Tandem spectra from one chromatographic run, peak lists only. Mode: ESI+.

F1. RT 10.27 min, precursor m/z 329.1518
329.1566|100%
327.2690|9%
327.2220|5%
283.1561|7%
241.3059|14%
240.2641|14%
213.0699|7%
207.1272|19%
195.1015|7%
191.0188|9%
187.2243|8%
137.0896|9%
124.0837|13%
90.9790|16%

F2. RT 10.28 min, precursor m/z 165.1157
165.1136|100%
151.0946|7%
148.0869|30%
137.0827|5%
125.0781|8%
124.0866|65%
122.0827|7%
83.0613|5%

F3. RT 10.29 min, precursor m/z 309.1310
309.1294|100%
307.1631|18%
307.0822|5%
292.1263|6%
268.1389|8%
261.0590|7%
240.9658|6%
240.0922|7%
210.0048|8%
175.0344|5%
165.1006|6%
90.9758|6%
80.9485|9%

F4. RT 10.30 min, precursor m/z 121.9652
121.9655|100%
105.0698|2%
103.9562|3%

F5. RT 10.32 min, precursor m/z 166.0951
166.0973|86%
157.8162|4%
148.0863|10%
125.0795|22%
124.0872|100%
123.0814|10%
98.0712|4%
82.0250|4%

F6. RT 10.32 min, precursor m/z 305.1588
305.1575|100%
303.1406|11%
297.1042|7%
288.2274|12%
249.1437|8%
239.9936|9%
235.0744|10%
212.2309|7%
191.0282|8%
190.0209|12%
188.0326|5%
170.0272|6%
168.0355|19%
104.0091|10%
95.0493|9%
91.0525|7%
80.9508|5%

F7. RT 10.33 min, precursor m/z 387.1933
385.2549|100%
385.2059|15%
385.1777|15%
381.2408|11%
371.2334|23%
342.1977|14%
341.1986|51%
302.8155|13%
295.1878|18%
283.9536|12%
232.8421|22%
229.1570|22%
219.0764|21%
216.9178|11%
191.9005|18%
169.0345|17%
131.0885|17%
107.9672|15%

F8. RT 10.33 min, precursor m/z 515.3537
515.3563|100%
447.0059|5%
445.2411|5%
444.9886|6%
444.9037|5%
436.9384|7%
432.9751|7%
383.0031|6%
376.2105|6%
370.0175|6%
359.2331|4%
348.9920|5%
327.2021|8%
309.7915|6%
309.6769|7%
308.8383|6%
307.1899|5%
243.9303|6%
238.0622|7%
215.9957|6%
211.1069|5%
204.9854|7%
186.8845|9%
90.9760|7%
82.9445|4%

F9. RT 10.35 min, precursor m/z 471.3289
471.3276|100%
469.3544|7%
469.1903|7%
469.0348|10%
468.9511|7%
468.5302|21%
468.4372|7%
433.0050|8%
425.3002|6%
363.1487|7%
328.0440|6%
290.9688|5%
288.1162|10%
236.9855|8%
226.9599|7%
220.9527|6%
199.1767|11%
198.0248|6%
190.0214|10%
181.0052|8%
149.0129|7%
81.0709|10%
80.9466|5%

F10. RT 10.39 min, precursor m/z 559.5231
559.5153|100%
557.4401|8%
557.3646|4%
557.3156|11%
557.1826|4%
556.4706|3%
556.3775|7%
556.3162|3%
536.3585|4%
517.2366|5%
516.3334|4%
493.9187|4%
488.7970|4%
469.3218|4%
449.0326|6%
437.1978|4%
432.0292|3%
391.2037|3%
384.9625|4%
371.2477|4%
370.9604|5%
355.8801|4%
354.9801|4%
341.2037|4%
322.9686|3%
262.9277|5%
242.8513|7%
226.9487|4%
219.0662|4%
216.9203|3%
168.0390|5%
89.0592|6%
87.9755|5%

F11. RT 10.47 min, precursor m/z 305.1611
305.1574|100%
303.1434|6%
303.1046|11%
265.1247|9%
258.0089|8%
237.0545|6%
236.9910|16%
222.9745|7%
213.2354|7%
212.2372|7%
198.0996|9%
190.0194|19%
189.0008|8%
187.0442|8%
171.9900|8%
170.0299|7%
168.0385|18%
155.9630|14%
113.0576|7%
104.0083|8%

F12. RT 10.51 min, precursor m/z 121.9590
103.9545|100%

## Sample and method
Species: Homo sapiens
Instrument: maXis
Study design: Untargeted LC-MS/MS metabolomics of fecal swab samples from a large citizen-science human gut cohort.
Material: feces
Clinical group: healthy
Extract: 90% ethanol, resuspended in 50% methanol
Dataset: AmericanGut3K dataset
